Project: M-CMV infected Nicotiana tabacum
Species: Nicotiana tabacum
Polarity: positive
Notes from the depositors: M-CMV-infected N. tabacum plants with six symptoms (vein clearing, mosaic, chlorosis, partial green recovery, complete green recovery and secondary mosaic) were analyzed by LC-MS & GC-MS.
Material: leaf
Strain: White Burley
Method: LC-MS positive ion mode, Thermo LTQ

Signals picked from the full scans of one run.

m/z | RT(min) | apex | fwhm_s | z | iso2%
769.4 | 5.24 | 1.3e4 | 5 | - | -
825.7 | 5.24 | 1.3e4 | 3 | - | -
193.2 | 5.24 | 1.2e4 | 8 | - | -
238.3 | 5.24 | 1.0e4 | 7 | - | -
440.3 | 5.24 | 1.0e4 | 3 | - | -
905.6 | 5.24 | 1.0e4 | 7 | - | -
911.2 | 5.25 | 1.0e4 | 2 | - | -
293.4 | 5.26 | 3.5e4 | 2 | - | -
607.6 | 5.26 | 3.5e4 | 4 | 1 | -
310.2 | 5.26 | 3.2e4 | 2 | - | -
683.7 | 5.26 | 2.5e4 | 3 | - | -
315.4 | 5.26 | 2.4e4 | 2 | - | -
858.6 | 5.26 | 2.0e4 | 2 | - | -
773.8 | 5.26 | 1.5e4 | 9 | - | -
878.7 | 5.26 | 1.0e4 | 5 | - | -
478.3 | 5.26 | 4.3e4 | 2 | 1 | -
483.4 | 5.26 | 3.3e4 | 2 | - | -
359.5 | 5.26 | 2.3e4 | 3 | - | -
724.3 | 5.26 | 1.3e4 | 2 | - | -
865.5 | 5.26 | 1.2e4 | 4 | - | -
306.2 | 5.27 | 4.9e4 | 2 | - | -
290.3 | 5.27 | 2.9e4 | 2 | - | -
663.0 | 5.27 | 1.9e4 | 2 | - | -
739.5 | 5.27 | 1.9e4 | 4 | - | -
904.6 | 5.27 | 1.2e4 | 4 | - | -
673.6 | 5.28 | 4.8e4 | 2 | - | -
354.9 | 5.28 | 4.5e4 | 2 | - | -
384.3 | 5.28 | 2.3e4 | 3 | - | -
738.5 | 5.28 | 2.0e4 | 4 | - | -
910.9 | 5.28 | 1.3e4 | 3 | - | -
285.3 | 5.28 | 1.2e4 | 4 | - | -
878.1 | 5.28 | 1.0e4 | 7 | - | -
674.6 | 5.28 | 3.5e4 | 2 | - | -
681.9 | 5.28 | 1.6e4 | 5 | - | -
740.6 | 5.28 | 1.5e4 | 2 | - | -
383.5 | 5.28 | 1.2e4 | 4 | - | -
953.9 | 5.28 | 1.2e4 | 7 | - | -
526.8 | 5.29 | 2.3e4 | 1 | - | -
705.9 | 5.29 | 1.5e4 | 5 | - | -
930.9 | 5.29 | 1.4e4 | 2 | - | -
642.8 | 5.29 | 1.2e4 | 3 | 1 | -
681.3 | 5.29 | 1.2e4 | 4 | - | -
385.4 | 5.29 | 9.9e3 | 2 | - | -
355.3 | 5.30 | 3.2e4 | 6 | - | -
389.5 | 5.30 | 2.5e4 | 3 | - | -
706.9 | 5.30 | 2.4e4 | 2 | - | -
527.9 | 5.30 | 1.8e4 | 2 | - | -
267.3 | 5.30 | 1.5e4 | 6 | - | -
270.4 | 5.30 | 1.2e4 | 6 | - | -
679.9 | 5.30 | 1.1e4 | 2 | - | -
659.8 | 5.30 | 1.1e4 | 8 | - | -
996.5 | 5.30 | 2.3e4 | 3 | 1 | -
832.5 | 5.30 | 1.3e4 | 3 | - | -
299.3 | 5.30 | 1.3e4 | 17 | - | -
899.7 | 5.30 | 1.1e4 | 7 | - | -
314.3 | 5.31 | 4.2e4 | 2 | - | -
743.6 | 5.31 | 3.9e4 | 2 | 1 | -
328.3 | 5.31 | 3.0e4 | 2 | - | -
614.5 | 5.31 | 2.4e4 | 2 | - | -
880.0 | 5.31 | 1.7e4 | 16 | - | -
372.3 | 5.31 | 1.5e4 | 4 | - | -
919.7 | 5.31 | 1.5e4 | 7 | - | -
327.3 | 5.32 | 4.4e4 | 3 | - | -
618.6 | 5.32 | 3.5e4 | 2 | - | -
497.4 | 5.32 | 1.7e4 | 4 | - | -
507.4 | 5.32 | 1.5e4 | 2 | - | -
601.5 | 5.32 | 1.3e4 | 2 | - | -
884.8 | 5.32 | 9.8e3 | 3 | - | -
149.1 | 5.32 | 4.5e4 | 3 | - | -
294.4 | 5.32 | 3.3e4 | 2 | - | -
317.3 | 5.32 | 3.2e4 | 2 | - | -
522.9 | 5.32 | 3.1e4 | 2 | 1 | -
511.6 | 5.32 | 2.6e4 | 1 | - | -
313.3 | 5.32 | 2.2e4 | 2 | - | -
492.3 | 5.32 | 2.2e4 | 2 | 1 | -
995.6 | 5.32 | 1.5e4 | 4 | - | -
594.2 | 5.32 | 1.1e4 | 3 | - | -
293.3 | 5.33 | 4.1e4 | 2 | - | -
996.8 | 5.33 | 2.3e4 | 4 | - | -
687.7 | 5.33 | 2.2e4 | 2 | - | -
577.1 | 5.33 | 2.0e4 | 4 | - | -
800.0 | 5.33 | 9.9e3 | 3 | - | -
330.4 | 5.34 | 3.4e4 | 2 | - | -
701.4 | 5.34 | 2.1e4 | 4 | - | -
296.2 | 5.34 | 4.7e4 | 3 | - | -
862.7 | 5.34 | 2.5e4 | 7 | - | -
206.1 | 5.34 | 1.9e4 | 2 | - | -
368.3 | 5.34 | 1.4e4 | 3 | - | -
571.7 | 5.34 | 1.3e4 | 4 | - | -
268.4 | 5.34 | 1.2e4 | 4 | - | -
282.3 | 5.34 | 1.2e4 | 4 | - | -
982.9 | 5.34 | 1.1e4 | 5 | 1 | -
789.8 | 5.35 | 1.5e4 | 5 | 1 | -
774.8 | 5.35 | 1.1e4 | 4 | - | -
642.9 | 5.35 | 1.0e4 | 5 | - | -
421.4 | 5.36 | 3.4e4 | 1 | - | -
737.7 | 5.36 | 2.7e4 | 3 | - | -
976.5 | 5.36 | 1.1e4 | 3 | - | -
893.3 | 5.36 | 1.0e4 | 3 | - | -
834.5 | 5.37 | 5.0e4 | 6 | - | -
